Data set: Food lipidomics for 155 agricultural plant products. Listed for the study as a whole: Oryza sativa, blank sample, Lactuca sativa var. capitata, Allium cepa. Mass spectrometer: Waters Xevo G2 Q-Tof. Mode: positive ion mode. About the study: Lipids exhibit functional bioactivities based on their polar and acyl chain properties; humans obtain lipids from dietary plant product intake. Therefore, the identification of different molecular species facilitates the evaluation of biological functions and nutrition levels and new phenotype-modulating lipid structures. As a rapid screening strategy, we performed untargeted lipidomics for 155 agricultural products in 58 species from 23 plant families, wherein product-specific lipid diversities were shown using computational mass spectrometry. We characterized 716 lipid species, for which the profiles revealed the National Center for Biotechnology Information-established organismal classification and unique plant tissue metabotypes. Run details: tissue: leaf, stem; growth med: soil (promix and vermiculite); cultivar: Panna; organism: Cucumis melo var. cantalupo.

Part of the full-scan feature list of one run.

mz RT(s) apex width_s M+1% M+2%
894.545 393 1.2e3 16 - -
1058.812 393 7.5e2 8 - -
830.700 393 7.2e2 6 - -
908.514 393 6.1e2 10 - -
774.265 393 5.3e2 5 - -
855.694 393 4.0e2 5 - -
905.536 394 1.5e3 6 - -
905.557 394 8.1e2 5 73 -
155.116 394 7.8e2 5 - -
907.536 394 5.3e2 5 - -
522.494 394 4.1e2 5 - -
758.567 395 1.5e3 8 - -
903.552 395 1.1e3 5 - -
829.713 395 9.5e2 5 - -
812.650 395 8.8e2 5 - -
1445.951 395 6.0e2 13 - -
538.517 395 5.3e2 5 - -
781.619 395 4.4e2 14 - -
217.107 395 4.4e2 6 - -
691.519 395 4.2e2 5 - -
199.173 395 4.2e2 9 - -
757.555 396 7.5e2 16 - -
853.689 396 5.2e2 8 - -
1466.016 397 8.0e2 7 - -
824.686 397 7.5e2 7 43 -
885.701 397 5.0e2 5 - -
139.120 397 3.8e2 15 - -
1446.954 397 8.3e2 7 71 -
1032.809 397 7.5e2 6 - -
689.507 397 5.8e2 7 - -
1465.963 397 5.4e2 5 30 74
1076.833 397 4.6e2 4 - -
785.595 397 4.2e2 3 - -
698.710 398 8.3e2 4 - -
870.687 398 7.9e2 3 - -
884.728 398 6.1e2 6 - -
871.703 398 4.8e2 4 - -
1436.959 398 4.7e2 13 - -
892.515 398 4.5e2 8 - -
595.484 398 3.9e2 4 - -
756.561 398 1.3e3 7 - -
1446.919 398 6.4e2 5 - -
908.528 398 5.0e2 3 - -
581.481 398 4.2e2 9 - -
716.506 398 4.0e2 4 - -
823.668 398 3.7e2 4 - -
874.527 398 3.6e2 4 - -
759.577 399 6.4e2 4 70 -
1001.816 399 4.9e2 5 - -
671.469 399 4.2e2 8 - -
883.529 399 3.9e2 7 - -
111.091 399 7.9e2 2 - -
114.092 400 9.0e2 4 - -
537.516 400 6.7e2 6 - -
392.290 400 6.4e2 5 - -
865.672 400 6.0e2 4 - -
781.546 400 5.7e2 4 - -
866.686 400 5.4e2 5 - -
593.546 400 4.2e2 5 - -
738.707 400 8.7e2 2 - -
183.153 400 6.7e2 3 - -
739.690 400 6.7e2 3 40 -
868.687 400 5.4e2 3 - -
1000.807 400 5.3e2 6 - -
427.383 400 5.2e2 20 - -
521.487 400 4.8e2 2 - -
595.576 400 3.6e2 11 - -
596.495 400 3.4e2 4 - -
708.684 401 1.7e3 5 55 -
619.567 401 1.0e3 5 - -
862.739 401 8.8e2 2 - -
1468.935 401 4.0e2 7 - -
1447.008 401 3.8e2 3 - -
536.436 401 7.4e2 3 - -
338.341 401 4.3e2 5 - -
709.707 401 3.9e2 3 - -
738.680 402 7.0e2 3 - -
301.216 402 5.6e2 2 - -
151.125 402 5.3e2 2 - -
887.756 402 3.6e2 2 - -
580.567 402 7.8e2 3 - -
778.526 402 7.8e2 2 - -
895.562 402 5.1e2 4 - -
739.707 402 4.8e2 3 - -
716.525 402 4.4e2 3 - -
279.160 402 3.9e2 4 - -
866.711 402 3.5e2 3 - -
780.557 402 1.3e3 12 - -
892.533 402 9.6e2 6 - -
786.590 402 6.0e2 3 - -
783.585 402 4.5e2 2 - -
907.498 402 3.9e2 5 - -
787.605 402 3.5e2 2 - -
756.553 402 1.8e3 20 - -
190.959 402 1.2e3 7 - -
690.503 402 1.2e3 5 - -
759.565 402 1.0e3 4 - -
128.108 402 8.5e2 28 - -
886.744 402 7.5e2 5 - -
111.093 402 7.1e2 4 - -
695.468 402 5.7e2 2 - -
870.629 402 4.3e2 4 - -
910.744 402 4.1e2 3 - -
568.442 402 4.0e2 6 - -
758.560 403 1.1e3 4 - -
536.425 403 6.6e2 1 - -
711.471 403 5.5e2 6 - -
537.527 403 1.3e3 2 - -
505.501 403 8.2e2 2 - -
129.102 403 4.2e2 4 - -
575.507 403 4.1e2 5 - -
1027.815 403 3.6e2 2 - -
781.566 404 8.6e2 5 - -
155.118 404 7.6e2 2 - -
930.614 404 5.2e2 4 - -
593.467 404 4.9e2 7 - -
573.482 404 4.6e2 7 - -
1460.944 404 4.1e2 1 - -
147.934 404 1.5e3 16 - -
553.540 404 1.3e3 13 - -
850.621 404 1.3e3 4 - -
760.583 404 6.9e2 6 - -
784.595 404 6.4e2 3 - -
690.490 404 5.8e2 3 - -
928.789 404 4.3e2 3 - -
409.381 405 5.0e2 5 - -
873.591 405 1.8e3 4 - -
595.472 405 8.8e2 3 25 -
873.730 405 6.4e2 3 - -
895.540 405 5.6e2 3 - -
781.534 405 4.8e2 5 - -
909.022 405 3.8e2 2 - -
581.471 405 3.7e2 2 - -
759.593 405 3.5e2 4 - -
450.358 405 3.4e2 5 - -
851.617 406 9.9e2 4 57 -
392.284 406 5.5e2 5 - -
171.150 406 5.5e2 4 - -
593.477 406 5.0e2 5 - -
748.686 406 5.0e2 4 - -
715.520 406 4.7e2 4 - -
1467.008 406 4.7e2 3 - -
301.221 406 3.3e2 3 - -
552.433 406 1.7e3 3 - -
762.705 406 1.0e3 3 - -
780.566 406 9.1e2 6 - -
582.576 406 7.2e2 6 - -
778.535 406 7.0e2 3 - -
929.626 406 6.5e2 4 - -
907.525 406 6.3e2 15 - -
856.691 406 4.3e2 4 - -
279.170 406 3.9e2 5 - -
712.495 406 1.2e3 11 - -
594.583 406 1.1e3 2 - -
710.474 406 7.8e2 12 - -
537.507 406 7.0e2 8 - -
725.597 406 5.2e2 2 - -
874.587 406 4.4e2 12 - -
693.451 406 3.7e2 4 - -
565.551 407 1.0e3 4 58 -
1059.849 407 7.4e2 4 - -
636.590 407 6.9e2 1 - -
716.524 407 6.7e2 2 - -
671.637 407 6.6e2 4 - -
689.502 407 5.4e2 11 - -
580.449 407 5.3e2 2 - -
1460.955 407 4.8e2 4 - -
873.697 407 4.3e2 2 - -
983.819 407 3.7e2 4 - -
131.111 407 3.5e2 3 - -
714.493 407 9.6e2 3 - -
149.024 407 8.7e2 79 - -
898.718 407 7.0e2 4 - -
740.714 407 4.4e2 2 - -
129.105 407 4.3e2 3 - -
568.419 407 3.6e2 4 - -
594.482 408 4.8e2 4 - -
199.170 408 4.6e2 6 - -
391.288 408 1.5e3 5 - -
690.503 408 1.2e3 1 - -
942.850 408 8.0e2 2 65 -
782.566 408 7.8e2 18 - -
566.564 408 6.5e2 2 - -
892.550 408 5.9e2 9 - -
593.468 408 5.7e2 7 - -
909.520 408 5.1e2 4 - -
279.164 408 4.0e2 4 - -
137.108 408 4.0e2 8 - -
139.124 408 3.7e2 10 - -
670.639 408 1.0e3 4 - -
565.559 408 8.9e2 7 - -
679.600 408 6.1e2 3 - -
910.743 408 5.4e2 6 - -
898.734 408 4.5e2 4 - -
1440.991 408 4.0e2 3 - -
871.682 408 1.2e3 2 - -
437.467 408 7.3e2 2 - -
895.548 408 7.1e2 9 - -
708.646 408 6.5e2 3 - -
536.453 408 4.3e2 2 - -
892.692 408 3.8e2 3 - -
808.554 409 1.0e3 6 29 -
595.484 409 7.8e2 7 - -
1438.968 409 7.6e2 10 - -
427.384 409 5.6e2 5 - -
681.630 409 1.5e3 5 - -
1052.848 409 1.2e3 4 - -
1463.991 409 6.2e2 7 - -
1440.002 409 5.2e2 4 - -
1009.811 409 5.0e2 3 - -
759.725 409 5.0e2 7 - -
155.119 409 4.5e2 6 - -
719.668 409 3.8e2 5 - -
758.570 410 1.4e3 20 - -
744.698 410 9.9e2 4 - -
690.506 410 7.9e2 8 - -
582.586 410 7.3e2 4 48 -
779.549 410 5.2e2 3 - -
427.374 410 5.2e2 12 - -
719.684 410 5.1e2 6 - -
125.109 410 4.9e2 25 - -
1468.019 410 4.5e2 5 - -
1054.856 410 3.6e2 3 - -
682.634 411 1.1e3 3 23 -
758.705 411 9.1e2 5 - -
437.474 411 7.1e2 7 - -
392.286 411 5.8e2 5 - -
700.668 411 4.3e2 8 - -
207.162 411 4.2e2 6 - -
595.584 411 3.6e2 6 - -
857.529 411 6.1e2 9 - -
942.864 411 5.6e2 7 - -
908.529 411 4.5e2 6 - -
701.671 411 4.0e2 5 - -
612.484 411 3.8e2 8 - -
139.121 413 5.0e2 10 - -
167.036 413 3.9e2 13 - -
866.610 415 1.7e3 7 - -
169.134 415 1.7e3 35 - -
970.527 415 8.4e2 5 - -
183.149 415 5.8e2 9 - -
550.534 415 4.7e2 8 - -
594.579 415 4.0e2 5 - -
566.561 415 3.8e2 7 - -
972.540 416 9.0e2 6 44 -
812.660 416 6.0e2 8 - -
596.482 416 5.5e2 5 - -
695.458 416 5.3e2 12 - -
894.538 417 9.7e2 7 - -
536.439 417 9.3e2 5 - -
902.545 417 7.0e2 6 39 -
1467.002 417 6.4e2 9 - -
901.532 417 6.2e2 3 - -
781.557 417 4.6e2 11 - -
1010.861 418 6.5e2 4 46 -
710.487 418 5.6e2 10 - -
786.598 418 4.3e2 10 - -
338.343 418 4.2e2 7 - -
580.469 418 9.2e2 9 - -
170.156 418 4.3e2 4 - -
279.157 418 4.1e2 7 - -
128.110 419 5.8e2 4 - -
151.122 419 4.9e2 6 - -
155.115 419 3.9e2 5 - -
1465.011 419 9.5e2 3 - -
128.106 419 8.9e2 4 - -
907.494 419 5.0e2 3 - -
909.522 419 4.1e2 6 - -
1415.976 419 3.5e2 2 - -
419.304 419 3.3e2 2 - -
760.582 419 7.6e2 2 - -
898.713 419 5.0e2 6 - -
693.439 419 3.9e2 5 - -
847.296 419 1.6e3 3 - -
125.108 419 6.9e2 7 - -
747.599 419 4.9e2 2 - -
716.542 419 4.0e2 4 - -
521.527 419 3.3e2 1 - -
784.578 420 6.6e2 2 - -
734.672 420 5.8e2 4 - -
129.104 420 5.6e2 6 - -
711.472 420 4.2e2 10 - -
170.136 420 1.0e3 3 - -
578.590 420 7.9e2 2 36 -
886.701 420 5.4e2 3 - -
907.524 420 4.2e2 2 81 -
427.383 420 3.9e2 2 - -
689.514 420 3.8e2 3 - -
1467.063 420 3.5e2 2 - -
147.932 421 1.2e3 34 - -
887.758 421 4.9e2 3 - -
552.423 421 9.1e2 3 - -
155.120 421 6.7e2 9 - -
755.681 421 6.5e2 3 - -
392.284 421 6.2e2 3 - -
750.621 421 4.7e2 1 - -
715.510 421 4.1e2 3 68 -
758.559 421 1.3e3 4 - -
712.488 421 1.2e3 17 39 -
756.699 421 7.9e2 4 - -
689.495 421 7.1e2 11 - -
876.721 421 6.0e2 2 - -
828.641 421 5.6e2 4 - -
849.281 421 4.9e2 3 - -
207.164 421 3.4e2 4 - -
848.289 421 1.2e3 3 - -
876.706 421 7.5e2 4 - -
217.106 421 5.9e2 2 - -
765.715 421 5.4e2 3 - -
693.456 421 5.1e2 4 - -
896.714 421 4.6e2 8 - -
846.294 422 1.5e3 6 - -
710.472 422 8.5e2 22 42 -
750.683 422 5.5e2 4 - -
391.284 422 1.8e3 64 - -
690.502 422 9.7e2 4 - -
535.501 422 9.6e2 8 - -
171.153 422 7.5e2 5 - -
552.429 422 7.2e2 2 - -
877.692 422 5.0e2 2 - -
828.623 422 4.4e2 4 - -
137.108 422 4.1e2 4 - -
806.728 422 3.5e2 2 - -
758.572 423 1.1e3 1 - -
581.474 423 6.8e2 4 - -
727.627 423 5.8e2 4 - -
550.525 423 4.1e2 3 - -
608.593 423 3.9e2 6 - -
612.497 423 3.9e2 3 - -
654.657 423 1.6e3 4 - -
749.617 423 1.6e3 3 - -
893.545 423 1.5e3 10 - -
190.957 423 8.7e2 1 - -
764.715 423 8.2e2 3 - -
551.420 423 4.2e2 4 - -
892.545 423 4.7e2 3 - -
757.568 423 4.1e2 3 - -
579.574 423 3.3e2 5 - -
580.463 423 1.6e3 9 60 -
690.508 423 1.1e3 10 - -
1465.989 423 7.7e2 8 - -
151.125 423 4.8e2 2 - -
803.527 423 4.7e2 3 - -
747.616 424 1.2e3 2 - -
885.701 424 1.2e3 2 - -
764.706 424 9.2e2 3 - -
427.380 424 7.8e2 3 - -
784.574 424 7.4e2 5 - -
301.218 424 5.6e2 2 - -
736.693 424 4.5e2 1 - -
749.627 424 1.8e3 4 - -
1011.855 424 6.6e2 7 - -
596.486 425 8.9e2 6 - -
142.124 425 5.5e2 3 - -
139.125 425 5.4e2 4 - -
1466.995 425 1.5e3 10 87 26
171.150 425 7.9e2 14 - -
895.547 425 7.7e2 8 - -
747.602 425 7.6e2 4 - -
780.561 425 6.6e2 7 60 -
691.512 425 4.2e2 5 - -
886.694 425 4.2e2 4 - -
715.522 425 4.0e2 9 - -
170.130 426 1.4e3 90 - -
941.647 426 9.9e2 4 - -
864.705 426 9.3e2 3 84 -
883.678 426 9.1e2 7 - -
128.112 426 7.8e2 9 - -
942.663 426 7.6e2 5 - -
1440.979 426 7.5e2 10 - -
689.485 426 5.2e2 5 - -
111.090 426 4.9e2 3 - -
912.759 426 4.4e2 4 - -
888.742 426 3.5e2 6 - -
1442.022 426 3.5e2 9 - -
828.659 427 6.3e2 8 - -
125.109 427 5.2e2 20 - -
924.737 427 3.8e2 10 - -
681.572 428 7.6e2 7 - -
928.732 429 1.5e3 7 - -
749.615 429 1.0e3 6 - -
868.692 429 6.3e2 7 - -
714.498 429 5.4e2 8 - -
929.767 429 4.3e2 10 - -
177.165 429 4.2e2 8 - -
924.750 429 3.9e2 9 - -
1449.961 429 3.6e2 11 - -
829.639 429 3.3e2 9 - -
980.803 431 7.2e2 7 - -
782.568 431 4.0e2 6 - -
1007.803 432 1.7e3 8 52 -
1020.828 432 1.5e3 4 58 -
961.766 432 1.5e3 5 - -
904.730 432 1.3e3 5 - -
758.561 432 1.1e3 11 - -
946.756 432 7.3e2 5 - -
882.727 432 5.1e2 4 - -
1007.823 433 1.5e3 5 - -
896.681 433 1.5e3 5 - -
596.495 433 4.7e2 13 - -
